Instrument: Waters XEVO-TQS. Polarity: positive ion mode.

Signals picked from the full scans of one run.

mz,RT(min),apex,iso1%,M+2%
132.631,10.78,2.3e6,-,-
527.734,10.78,2.2e6,-,-
280.098,10.78,2.0e6,-,-
279.970,10.79,2.5e6,-,-
554.104,10.79,2.5e6,-,-
142.871,10.79,2.3e6,-,-
132.759,10.79,2.2e6,-,-
446.128,10.79,2.2e6,-,-
82.707,10.81,2.8e6,-,-
446.192,10.81,2.7e6,-,-
181.211,10.81,2.7e6,-,-
219.038,10.81,2.6e6,-,-
445.744,10.81,2.6e6,-,-
108.757,10.81,2.4e6,-,-
136.791,10.81,2.3e6,-,-
224.158,10.81,2.0e6,-,-
429.102,10.81,2.0e6,-,-
429.038,10.81,2.0e6,-,-
164.889,10.83,3.0e6,-,-
137.175,10.83,3.0e6,-,-
445.872,10.83,2.8e6,-,-
428.782,10.83,2.8e6,-,-
445.936,10.83,2.7e6,-,-
279.842,10.83,2.7e6,-,-
445.808,10.83,2.3e6,-,-
153.432,10.83,2.2e6,-,-
132.567,10.83,2.0e6,-,-
116.949,10.84,2.9e6,-,-
135.959,10.84,2.7e6,-,-
428.718,10.84,2.4e6,-,-
136.023,10.84,2.3e6,-,-
709.957,10.84,2.3e6,-,-
148.888,10.84,2.1e6,-,-
90.835,10.84,2.0e6,-,-
390.315,10.86,3.1e6,-,-
133.015,10.86,3.0e6,-,-
428.974,10.86,2.8e6,-,-
55.632,10.86,2.8e6,-,-
554.040,10.86,2.3e6,-,-
428.910,10.86,2.2e6,-,-
82.579,10.86,2.2e6,-,-
540.343,10.88,3.6e6,-,-
446.000,10.88,3.3e6,-,-
446.064,10.88,3.1e6,-,-
389.547,10.88,2.4e6,-,-
539.767,10.88,2.2e6,-,-
83.667,10.88,2.2e6,-,-
146.712,10.88,2.2e6,-,-
154.968,10.88,2.1e6,-,-
390.123,10.89,5.0e6,-,-
142.743,10.89,2.7e6,-,-
165.209,10.89,2.6e6,-,-
389.995,10.91,6.5e6,-,-
389.803,10.91,4.6e6,-,-
390.251,10.91,4.6e6,-,-
389.867,10.91,3.5e6,-,-
540.599,10.91,3.2e6,-,-
122.966,10.91,2.6e6,-,-
390.443,10.91,2.5e6,-,-
181.275,10.91,2.4e6,-,-
143.063,10.91,2.4e6,-,-
152.088,10.91,2.3e6,-,-
112.085,10.91,2.1e6,-,-
136.919,10.91,2.0e6,-,-
390.059,10.93,5.4e6,-,-
390.187,10.93,4.9e6,-,-
97.236,10.93,4.5e6,-,-
389.675,10.93,4.4e6,-,-
389.611,10.93,3.5e6,-,-
390.379,10.93,3.1e6,-,-
136.151,10.93,2.8e6,-,-
136.855,10.93,2.4e6,-,-
181.146,10.94,4.0e6,-,-
180.826,10.94,2.9e6,-,-
132.887,10.94,2.7e6,-,-
180.890,10.94,2.7e6,-,-
194.012,10.94,2.6e6,-,-
90.771,10.94,2.1e6,-,-
122.646,10.94,2.0e6,-,-
389.739,10.96,3.8e6,-,-
132.695,10.96,2.8e6,-,-
112.149,10.96,2.4e6,-,-
390.571,10.96,2.3e6,-,-
80.658,10.96,2.0e6,-,-
155.096,10.98,2.8e6,-,-
177.050,10.98,2.8e6,-,-
122.838,10.98,2.8e6,-,-
140.119,10.98,2.1e6,-,-
193.755,10.98,1.9e6,-,-
389.931,10.99,3.6e6,-,-
116.885,10.99,2.5e6,-,-
279.714,10.99,2.4e6,-,-
148.824,10.99,2.2e6,-,-
122.710,10.99,2.2e6,-,-
531.767,10.99,2.1e6,-,-
132.951,11.01,3.2e6,-,-
528.438,11.01,2.9e6,-,-
96.148,11.01,2.3e6,-,-
148.568,11.01,2.2e6,-,-
95.828,11.01,2.1e6,-,-
